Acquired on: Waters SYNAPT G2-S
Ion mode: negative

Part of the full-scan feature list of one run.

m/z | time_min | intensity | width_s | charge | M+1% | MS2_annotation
158.978 | 0.63 | 1.6e5 | 12 | - | - |
114.988 | 0.63 | 4.2e4 | 12 | - | - |
191.019 | 0.77 | 2.1e6 | 12 | 1 | 5 |
111.009 | 0.77 | 1.1e6 | 12 | - | - |
166.017 | 0.77 | 6.3e4 | 12 | - | - |
154.998 | 0.77 | 8.6e3 | 21 | - | - |
101.024 | 0.77 | 6.3e3 | 21 | - | - |
173.008 | 0.85 | 9.5e4 | 17 | - | - |
159.029 | 0.85 | 8.5e4 | 13 | - | - |
129.019 | 0.85 | 7.1e4 | 17 | - | - |
115.040 | 0.85 | 2.8e4 | 13 | - | - |
188.056 | 0.85 | 1.8e4 | 21 | - | - |
243.061 | 0.85 | 1.1e4 | 13 | - | - |
205.034 | 0.85 | 1.1e4 | 21 | - | - |
128.035 | 0.85 | 1.0e4 | 21 | - | - |
369.100 | 0.85 | 7.0e3 | 13 | - | - |
177.040 | 0.85 | 6.9e3 | 17 | - | - |
273.026 | 0.85 | 6.6e3 | 26 | - | - |
209.029 | 0.85 | 6.5e3 | 13 | - | - |
187.024 | 0.85 | 5.6e3 | 13 | - | - |
160.061 | 0.85 | 4.3e3 | 29 | - | - |
208.027 | 0.85 | 3.9e3 | 13 | - | - |
133.014 | 0.85 | 3.9e3 | 17 | - | - |
144.066 | 0.85 | 3.8e3 | 21 | - | - |
147.029 | 0.91 | 6.5e4 | 17 | - | - |
204.980 | 0.91 | 4.6e4 | 12 | - | - |
351.053 | 0.91 | 2.9e4 | 17 | - | - |
175.024 | 0.91 | 1.1e4 | 26 | 1 | 9 |
187.072 | 0.91 | 9.4e3 | 21 | - | - |
203.972 | 0.91 | 5.1e3 | 12 | - | - |
173.092 | 0.91 | 4.0e3 | 21 | - | - |
373.035 | 0.91 | 3.9e3 | 17 | - | - |
419.115 | 0.99 | 1.4e4 | 16 | - | - |
236.970 | 0.99 | 1.3e4 | 16 | - | - |
249.006 | 0.99 | 1.1e4 | 21 | - | - |
203.996 | 0.99 | 9.1e3 | 21 | - | - |
293.031 | 0.99 | 7.8e3 | 16 | - | - |
435.953 | 0.99 | 6.7e3 | 21 | - | - |
360.022 | 0.99 | 5.8e3 | 21 | - | - |
359.095 | 0.99 | 5.5e3 | 12 | - | - |
168.980 | 0.99 | 5.1e3 | 16 | - | - |
141.019 | 0.99 | 4.7e3 | 37 | - | - |
161.045 | 1.05 | 3.2e4 | 25 | - | - |
117.019 | 1.05 | 1.0e4 | 17 | - | - |
269.124 | 1.05 | 9.3e3 | 12 | - | - |
157.014 | 1.05 | 8.8e3 | 26 | - | - |
143.035 | 1.05 | 7.7e3 | 25 | - | - |
188.986 | 1.05 | 6.1e3 | 26 | - | - |
387.014 | 1.05 | 3.5e3 | 26 | - | - |
218.996 | 1.11 | 1.4e5 | 12 | 1 | 7 |
263.021 | 1.11 | 3.1e4 | 16 | - | - |
222.991 | 1.11 | 2.6e4 | 16 | - | - |
324.070 | 1.11 | 2.2e4 | 16 | 1 | 17 |
267.071 | 1.11 | 1.5e4 | 29 | - | - |
281.026 | 1.11 | 6.3e3 | 16 | - | - |
123.008 | 1.11 | 6.1e3 | 29 | - | - |
227.066 | 1.11 | 5.4e3 | 12 | - | - |
130.051 | 1.11 | 4.9e3 | 16 | - | - |
308.079 | 1.11 | 4.5e3 | 16 | - | - |
202.965 | 1.11 | 4.1e3 | 20 | - | - |
279.994 | 1.20 | 4.5e5 | 13 | - | - |
258.990 | 1.20 | 3.0e5 | 13 | 1 | 8 | C9H7O7S-
328.042 | 1.20 | 6.0e4 | 21 | 1 | 15 |
192.980 | 1.20 | 5.5e4 | 13 | - | - |
275.021 | 1.20 | 2.8e4 | 29 | - | - |
277.000 | 1.20 | 2.1e4 | 17 | - | - |
280.971 | 1.20 | 1.8e4 | 13 | - | - |
319.064 | 1.20 | 1.8e4 | 17 | 1 | 14 |
215.001 | 1.20 | 1.6e4 | 13 | - | - |
187.006 | 1.20 | 1.5e4 | 17 | - | - |
263.075 | 1.20 | 8.7e3 | 17 | - | - |
135.045 | 1.20 | 5.1e3 | 17 | - | - |
162.023 | 1.20 | 4.9e3 | 21 | - | - |
204.087 | 1.20 | 4.5e3 | 12 | - | - |
231.991 | 1.20 | 4.3e3 | 13 | - | - |
234.990 | 1.26 | 6.2e4 | 12 | - | - | C7H7O7S-
174.077 | 1.26 | 2.5e4 | 17 | - | - |
272.990 | 1.26 | 2.5e4 | 17 | 1 | 9 |
329.085 | 1.26 | 1.8e4 | 20 | - | - |
186.077 | 1.26 | 1.4e4 | 17 | - | - |
155.034 | 1.26 | 6.7e3 | 17 | - | - |
200.985 | 1.26 | 5.1e3 | 17 | - | - |
367.030 | 1.26 | 4.7e3 | 17 | - | - |
383.115 | 1.26 | 4.0e3 | 17 | - | - |
205.071 | 1.26 | 3.8e3 | 17 | - | - |
193.035 | 1.26 | 3.6e3 | 17 | - | - |
179.035 | 1.26 | 3.5e3 | 17 | - | - |
204.980 | 1.34 | 1.2e6 | 13 | 1 | 5 |
125.024 | 1.34 | 1.3e5 | 17 | 1 | 5 |
283.066 | 1.34 | 2.1e4 | 17 | - | - |
203.996 | 1.34 | 1.7e4 | 22 | - | - |
336.069 | 1.34 | 1.3e4 | 25 | - | - |
271.988 | 1.34 | 1.2e4 | 17 | - | - |
254.980 | 1.34 | 1.0e4 | 17 | - | - |
216.087 | 1.34 | 1.0e4 | 17 | - | - |
315.069 | 1.34 | 4.9e3 | 17 | - | - |
244.996 | 1.34 | 3.6e3 | 17 | - | - |
142.051 | 1.34 | 3.5e3 | 17 | - | - |
188.001 | 1.40 | 1.9e5 | 12 | - | - |
381.009 | 1.40 | 1.1e5 | 17 | 1 | 12 |
218.995 | 1.40 | 8.3e4 | 20 | - | - |
202.071 | 1.40 | 2.6e4 | 17 | 1 | 10 |
194.926 | 1.40 | 1.4e4 | 29 | - | - |
108.046 | 1.40 | 9.7e3 | 17 | - | - |
190.017 | 1.40 | 8.0e3 | 25 | - | - |
268.047 | 1.40 | 8.0e3 | 29 | - | - |
402.990 | 1.40 | 4.2e3 | 17 | - | - |
131.034 | 1.48 | 1.1e4 | 29 | - | - |
248.968 | 1.48 | 9.2e3 | 15 | - | - |
232.881 | 1.48 | 7.4e3 | 24 | - | - |
291.015 | 1.48 | 4.7e3 | 29 | - | - |
169.013 | 1.48 | 3.4e3 | 29 | - | - |
216.908 | 1.53 | 6.4e4 | 24 | - | - |
227.995 | 1.53 | 3.0e4 | 12 | 1 | 12 |
399.018 | 1.53 | 9.7e3 | 17 | - | - |
336.855 | 1.53 | 8.4e3 | 24 | - | - |
420.999 | 1.53 | 8.3e3 | 25 | - | - |
330.838 | 1.53 | 6.6e3 | 24 | - | - |
195.051 | 1.53 | 5.7e3 | 20 | - | - |
218.904 | 1.53 | 5.4e3 | 24 | - | - |
472.774 | 1.53 | 5.3e3 | 20 | - | - |
456.801 | 1.53 | 5.2e3 | 24 | - | - |
352.827 | 1.53 | 4.1e3 | 24 | - | - |
215.102 | 1.59 | 3.0e4 | 12 | - | - |
331.063 | 1.59 | 2.3e4 | 15 | - | - |
264.052 | 1.59 | 2.1e4 | 29 | - | - |
147.066 | 1.59 | 1.3e4 | 12 | - | - |
173.092 | 1.59 | 6.1e3 | 24 | - | - |
247.837 | 1.59 | 5.4e3 | 24 | 1 | 15 |
263.021 | 1.67 | 1.3e5 | 13 | - | - |
338.087 | 1.67 | 4.9e3 | 20 | - | - |
274.000 | 1.73 | 1.4e5 | 29 | - | - |
301.053 | 1.73 | 1.2e5 | 17 | 1 | 11 |
395.023 | 1.73 | 4.2e4 | 17 | - | - |
183.029 | 1.73 | 2.1e4 | 12 | - | - |
139.040 | 1.73 | 9.3e3 | 26 | - | - |
435.016 | 1.73 | 8.4e3 | 22 | - | - |
298.981 | 1.73 | 4.1e3 | 13 | - | - |
169.050 | 1.73 | 4.1e3 | 21 | - | - |
232.974 | 1.81 | 2.8e5 | 17 | - | - |
357.078 | 1.81 | 2.3e5 | 14 | - | - |
153.018 | 1.81 | 5.1e4 | 22 | 1 | 7 |
188.092 | 1.81 | 2.7e4 | 24 | - | - |
234.971 | 1.81 | 1.1e4 | 17 | - | - |
263.075 | 1.81 | 9.1e3 | 12 | - | - |
232.026 | 1.81 | 8.8e3 | 21 | - | - |
161.044 | 1.81 | 6.8e3 | 17 | - | - |
290.030 | 1.81 | 6.7e3 | 14 | - | - |
331.099 | 1.81 | 5.3e3 | 22 | - | - |
248.969 | 1.81 | 4.3e3 | 12 | - | - |
246.990 | 1.88 | 1.7e6 | 12 | 1 | 8 |
261.005 | 1.88 | 1.0e6 | 17 | 1 | 8 |
233.011 | 1.88 | 2.7e5 | 17 | 1 | 8 |
167.034 | 1.88 | 2.6e5 | 12 | - | - |
315.069 | 1.88 | 1.5e5 | 21 | - | - |
125.024 | 1.88 | 1.5e5 | 21 | - | - |
218.995 | 1.88 | 9.6e4 | 17 | 1 | 7 |
295.127 | 1.88 | 8.4e4 | 17 | - | - |
203.001 | 1.88 | 7.6e4 | 38 | - | - |
123.045 | 1.88 | 5.6e4 | 17 | - | - |
249.005 | 1.88 | 3.8e4 | 24 | 1 | 9 |
277.000 | 1.88 | 2.3e4 | 17 | - | - |
153.055 | 1.88 | 2.1e4 | 21 | - | - |
128.035 | 1.88 | 1.7e4 | 21 | - | - |
277.036 | 1.88 | 1.7e4 | 26 | - | - |
181.050 | 1.88 | 1.3e4 | 38 | - | - |
197.044 | 1.88 | 1.3e4 | 17 | - | - |
144.066 | 1.88 | 1.1e4 | 17 | - | - |
305.030 | 1.88 | 1.1e4 | 16 | - | - |
380.951 | 1.88 | 1.1e4 | 12 | - | - |
262.984 | 1.88 | 7.6e3 | 21 | - | - |
124.016 | 1.88 | 6.6e3 | 29 | - | - |
288.016 | 1.88 | 4.3e3 | 30 | - | - |
403.119 | 1.88 | 3.3e3 | 21 | - | - |
204.980 | 1.96 | 8.6e5 | 21 | 1 | 6 | C6H5O6S-
230.995 | 1.96 | 7.2e5 | 12 | - | - | C8H7O6S-
258.989 | 1.96 | 1.0e5 | 16 | 1 | 10 |
308.078 | 1.96 | 6.6e4 | 12 | - | - |
151.039 | 1.96 | 4.7e4 | 12 | - | - |
137.060 | 1.96 | 3.1e4 | 12 | - | - |
216.980 | 1.96 | 2.9e4 | 16 | - | - |
355.063 | 1.96 | 1.9e4 | 16 | - | - |
204.029 | 1.96 | 1.7e4 | 24 | - | - |
152.035 | 1.96 | 1.3e4 | 12 | - | - |
108.021 | 1.96 | 1.3e4 | 21 | - | - |
450.104 | 1.96 | 7.5e3 | 35 | - | - |
332.041 | 1.96 | 5.3e3 | 24 | - | - |
188.985 | 2.02 | 4.0e6 | 21 | 1 | 7 |
109.029 | 2.02 | 7.0e5 | 17 | - | - | C6H5O2-
144.045 | 2.02 | 9.2e4 | 21 | - | - |
187.006 | 2.02 | 4.6e4 | 30 | - | - |
278.067 | 2.02 | 1.7e4 | 12 | - | - |
294.098 | 2.02 | 1.6e4 | 21 | - | - |
123.008 | 2.02 | 1.1e4 | 24 | - | - |
471.155 | 2.02 | 1.1e4 | 38 | - | - |
309.007 | 2.02 | 1.0e4 | 21 | - | - |
137.024 | 2.02 | 9.0e3 | 25 | - | - |
107.050 | 2.02 | 8.2e3 | 21 | - | - |
274.036 | 2.02 | 7.8e3 | 12 | - | - |
124.007 | 2.02 | 6.1e3 | 30 | - | - |
165.018 | 2.02 | 5.7e3 | 30 | - | - |
313.054 | 2.02 | 5.7e3 | 16 | - | - |
258.005 | 2.02 | 5.3e3 | 21 | - | - |
274.984 | 2.02 | 5.0e3 | 25 | - | - |
272.021 | 2.02 | 3.8e3 | 21 | - | - |
273.005 | 2.08 | 4.8e5 | 12 | - | - | C10H9O7S-
193.049 | 2.08 | 1.2e5 | 12 | - | - |
163.039 | 2.08 | 1.2e5 | 16 | - | - |
335.131 | 2.08 | 5.6e4 | 16 | 1 | 14 |
264.089 | 2.08 | 3.9e4 | 25 | - | - |
230.011 | 2.08 | 2.7e4 | 33 | - | - |
285.059 | 2.08 | 2.6e4 | 26 | - | - |
336.069 | 2.08 | 2.6e4 | 25 | - | - |
227.996 | 2.08 | 2.3e4 | 21 | - | - |
329.083 | 2.08 | 1.9e4 | 33 | - | - |
303.015 | 2.08 | 1.8e4 | 21 | - | - |
341.084 | 2.08 | 1.3e4 | 16 | - | - |
223.060 | 2.08 | 1.3e4 | 17 | - | - |
229.016 | 2.08 | 8.8e3 | 38 | - | - |
306.098 | 2.08 | 7.8e3 | 12 | - | - |
337.146 | 2.08 | 7.4e3 | 42 | - | - |
218.012 | 2.08 | 7.4e3 | 38 | - | - |
371.093 | 2.08 | 5.6e3 | 30 | - | - |
361.110 | 2.08 | 4.6e3 | 46 | - | - |
322.093 | 2.08 | 3.8e3 | 21 | - | - |
222.076 | 2.08 | 3.7e3 | 25 | - | - |
209.045 | 2.08 | 3.5e3 | 21 | - | - |
245.012 | 2.16 | 6.0e6 | 14 | 1 | 12 |
165.055 | 2.16 | 2.4e5 | 14 | - | - | C9H9O3-
172.991 | 2.16 | 1.7e5 | 26 | - | - |
275.021 | 2.16 | 9.9e4 | 12 | 1 | 10 |
621.092 | 2.16 | 9.3e4 | 12 | - | - |
132.045 | 2.16 | 5.7e4 | 14 | - | - |
119.050 | 2.16 | 4.8e4 | 21 | - | - |
525.027 | 2.16 | 3.0e4 | 14 | 1 | 23 |
179.034 | 2.16 | 1.7e4 | 38 | - | - |
350.124 | 2.16 | 1.6e4 | 17 | 1 | 27 |
315.015 | 2.16 | 1.3e4 | 17 | - | - |
293.121 | 2.16 | 9.8e3 | 21 | - | - |
191.034 | 2.16 | 9.6e3 | 21 | - | - |
260.022 | 2.16 | 5.9e3 | 30 | - | - |
195.065 | 2.16 | 4.3e3 | 21 | - | - |
215.001 | 2.23 | 1.0e5 | 17 | - | - |
239.996 | 2.23 | 9.2e4 | 21 | - | - |
160.040 | 2.23 | 7.5e4 | 17 | - | - |
252.086 | 2.23 | 5.8e4 | 17 | - | - |
278.104 | 2.23 | 5.5e4 | 17 | - | - |
305.067 | 2.23 | 3.5e4 | 25 | - | - |
135.045 | 2.23 | 2.4e4 | 17 | - | - |
292.083 | 2.23 | 2.0e4 | 14 | - | - |
527.042 | 2.23 | 1.7e4 | 26 | 1 | 22 |
270.005 | 2.23 | 1.6e4 | 12 | - | - |
543.037 | 2.23 | 1.6e4 | 17 | - | - |
317.031 | 2.23 | 1.3e4 | 14 | - | - |
457.176 | 2.23 | 1.0e4 | 30 | - | - |
375.126 | 2.23 | 9.1e3 | 21 | - | - |
226.016 | 2.23 | 6.3e3 | 25 | - | - |
291.106 | 2.23 | 5.6e3 | 55 | - | - |
320.114 | 2.23 | 5.5e3 | 37 | - | - |
336.109 | 2.23 | 5.1e3 | 33 | - | - |
244.026 | 2.23 | 3.8e3 | 33 | - | - |
295.128 | 2.31 | 2.6e5 | 14 | - | - | C14H19N2O5-
353.030 | 2.31 | 2.1e5 | 17 | 1 | 14 |
348.084 | 2.31 | 2.0e5 | 22 | - | - |
289.036 | 2.31 | 1.5e5 | 22 | - | - |
294.099 | 2.31 | 5.9e4 | 14 | - | - |
247.027 | 2.31 | 4.9e4 | 22 | - | - |
389.177 | 2.31 | 4.3e4 | 22 | - | - |
193.034 | 2.31 | 2.9e4 | 22 | - | - |
363.162 | 2.31 | 2.9e4 | 17 | - | - |
449.103 | 2.31 | 1.8e4 | 22 | - | - |
529.057 | 2.31 | 1.7e4 | 17 | - | - |
417.171 | 2.31 | 1.5e4 | 21 | 1 | 23 |
167.035 | 2.31 | 1.3e4 | 33 | - | - |
541.022 | 2.31 | 1.2e4 | 17 | - | - |
377.141 | 2.31 | 1.2e4 | 22 | - | - |
334.093 | 2.31 | 9.7e3 | 21 | - | - |
609.137 | 2.31 | 9.5e3 | 26 | - | - |
403.156 | 2.31 | 7.8e3 | 26 | - | - |
352.102 | 2.31 | 6.6e3 | 30 | - | - |
345.115 | 2.31 | 6.0e3 | 26 | - | - |
419.186 | 2.31 | 5.4e3 | 47 | - | - |
167.071 | 2.31 | 4.5e3 | 17 | - | - |
547.067 | 2.31 | 3.6e3 | 26 | - | - |
161.024 | 2.31 | 3.4e3 | 17 | - | - |
319.137 | 2.37 | 6.5e5 | 17 | 1 | 12 |
337.036 | 2.37 | 1.3e5 | 12 | 1 | 14 |
242.011 | 2.37 | 1.1e5 | 14 | - | - |
287.021 | 2.37 | 5.2e4 | 14 | - | - |
415.156 | 2.37 | 3.9e4 | 17 | 1 | 19 |
367.009 | 2.37 | 2.1e4 | 17 | - | - |
378.155 | 2.37 | 2.0e4 | 17 | 1 | 32 |
287.054 | 2.37 | 1.6e4 | 17 | - | - |
463.083 | 2.37 | 1.2e4 | 30 | - | - |
250.071 | 2.37 | 7.4e3 | 14 | - | - |
491.077 | 2.37 | 6.5e3 | 16 | - | - |
431.187 | 2.37 | 5.1e3 | 12 | - | - |
513.122 | 2.37 | 4.6e3 | 17 | - | - |
162.023 | 2.37 | 4.0e3 | 33 | - | - |
211.060 | 2.37 | 3.5e3 | 30 | - | - |
445.202 | 2.37 | 3.3e3 | 43 | - | - |
218.996 | 2.45 | 2.8e5 | 12 | - | - |
153.019 | 2.45 | 2.0e5 | 17 | - | - |
557.125 | 2.45 | 5.9e4 | 21 | - | - |
401.177 | 2.45 | 4.3e4 | 24 | 1 | 27 |
216.123 | 2.45 | 3.2e4 | 34 | - | - |
109.029 | 2.45 | 2.8e4 | 21 | - | - |
139.040 | 2.45 | 2.4e4 | 25 | - | - |
318.099 | 2.45 | 1.6e4 | 16 | - | - |
259.026 | 2.45 | 1.5e4 | 21 | - | - |
467.078 | 2.45 | 1.2e4 | 26 | - | - |
461.103 | 2.45 | 1.1e4 | 24 | - | - |
121.029 | 2.45 | 6.1e3 | 21 | - | - |
535.102 | 2.45 | 6.1e3 | 12 | - | - |
103.003 | 2.45 | 5.3e3 | 34 | - | - |
261.133 | 2.45 | 3.8e3 | 29 | - | - |
203.001 | 2.51 | 1.4e6 | 12 | - | - |
123.045 | 2.51 | 1.6e5 | 12 | - | - |
293.014 | 2.51 | 7.8e4 | 12 | - | - |
513.064 | 2.51 | 5.3e4 | 21 | 1 | 24 |
217.107 | 2.51 | 4.3e4 | 17 | - | - |
403.192 | 2.51 | 3.7e4 | 26 | - | - |
246.990 | 2.51 | 2.2e4 | 38 | 1 | 10 |
306.099 | 2.51 | 1.1e4 | 21 | - | - |
257.011 | 2.51 | 9.9e3 | 21 | - | - |
369.113 | 2.51 | 7.1e3 | 29 | - | - |
429.208 | 2.51 | 4.6e3 | 21 | - | - |
241.107 | 2.51 | 4.2e3 | 21 | - | - |
177.055 | 2.51 | 4.0e3 | 26 | - | - |
559.104 | 2.51 | 3.8e3 | 33 | - | - |
433.109 | 2.57 | 1.7e5 | 16 | 1 | 20 |
172.097 | 2.57 | 9.3e4 | 26 | - | - |
130.087 | 2.57 | 4.9e4 | 26 | - | - |
201.112 | 2.57 | 3.0e4 | 16 | - | - |
308.114 | 2.57 | 2.6e4 | 24 | - | - |
290.104 | 2.57 | 2.4e4 | 16 | - | - |
397.146 | 2.57 | 1.2e4 | 16 | 1 | 20 |
285.005 | 2.57 | 4.5e3 | 43 | - | - |
445.072 | 2.66 | 5.4e5 | 14 | - | - |
269.044 | 2.66 | 3.9e5 | 17 | 1 | 13 |
543.037 | 2.66 | 9.5e4 | 17 | - | - |
175.024 | 2.66 | 4.4e4 | 17 | - | - |
306.992 | 2.66 | 3.5e4 | 17 | - | - |
363.126 | 2.66 | 3.3e4 | 21 | - | - |
113.024 | 2.66 | 2.3e4 | 17 | - | - |
215.091 | 2.66 | 1.7e4 | 17 | - | - |
371.130 | 2.66 | 1.5e4 | 17 | - | - |
227.127 | 2.66 | 1.3e4 | 17 | - | - |
187.096 | 2.66 | 8.8e3 | 26 | - | - |
276.089 | 2.66 | 8.1e3 | 21 | - | - |
359.131 | 2.66 | 7.1e3 | 38 | - | - |
376.139 | 2.66 | 5.2e3 | 34 | - | - |
447.087 | 2.72 | 5.1e5 | 17 | - | - |
187.006 | 2.72 | 3.2e5 | 12 | - | - |
347.131 | 2.72 | 1.5e5 | 14 | 1 | 14 |
271.059 | 2.72 | 1.4e5 | 17 | - | - |
545.053 | 2.72 | 6.1e4 | 22 | - | - |
317.121 | 2.72 | 5.8e4 | 17 | - | - |
416.188 | 2.72 | 5.3e4 | 22 | 1 | 22 |
245.011 | 2.72 | 4.1e4 | 17 | - | - |
214.107 | 2.72 | 1.9e4 | 17 | - | - |
405.208 | 2.72 | 1.8e4 | 33 | - | - |
538.150 | 2.72 | 1.4e4 | 29 | - | - |
333.152 | 2.72 | 1.4e4 | 17 | - | - |
228.123 | 2.72 | 1.2e4 | 21 | - | - |
349.143 | 2.72 | 8.5e3 | 17 | - | - |
549.153 | 2.72 | 8.3e3 | 14 | - | - |
514.153 | 2.72 | 8.0e3 | 26 | - | - |
547.009 | 2.72 | 3.9e3 | 38 | - | - |
441.171 | 2.72 | 3.4e3 | 22 | - | - |
348.998 | 2.80 | 4.6e4 | 26 | 1 | 16 |
299.053 | 2.80 | 2.9e4 | 29 | - | - |
345.152 | 2.80 | 2.0e4 | 29 | 1 | 16 |
223.060 | 2.80 | 1.9e4 | 29 | - | - |
373.145 | 2.80 | 1.8e4 | 17 | - | - |
273.005 | 2.80 | 1.6e4 | 17 | - | - |
171.102 | 2.80 | 1.4e4 | 34 | - | - |
229.107 | 2.80 | 9.8e3 | 17 | - | - |
193.050 | 2.80 | 6.3e3 | 17 | - | - |
375.125 | 2.80 | 6.0e3 | 29 | - | - |
363.071 | 2.80 | 5.2e3 | 17 | - | - |
519.108 | 2.80 | 4.2e3 | 38 | - | - |
185.117 | 2.80 | 3.4e3 | 29 | - | - |
222.076 | 2.86 | 1.5e5 | 21 | - | - |
217.107 | 2.86 | 1.4e5 | 12 | - | - | C10H17O5-
212.001 | 2.86 | 2.8e4 | 17 | - | - |
165.055 | 2.86 | 2.7e4 | 22 | - | - |
348.145 | 2.86 | 2.4e4 | 12 | - | - |
351.014 | 2.86 | 2.4e4 | 21 | 1 | 18 |
256.117 | 2.86 | 1.3e4 | 17 | - | - |
147.045 | 2.86 | 1.2e4 | 34 | - | - |
541.021 | 2.86 | 7.7e3 | 17 | - | - |
375.162 | 2.86 | 6.4e3 | 17 | - | - |
199.096 | 2.86 | 6.3e3 | 17 | - | - |
521.122 | 2.86 | 6.2e3 | 17 | - | - |
499.142 | 2.86 | 5.4e3 | 38 | - | - |
155.107 | 2.86 | 5.0e3 | 29 | - | - |
292.120 | 2.86 | 4.6e3 | 41 | - | - |
304.119 | 2.86 | 3.7e3 | 45 | - | - |
262.984 | 2.86 | 3.6e3 | 12 | - | - |
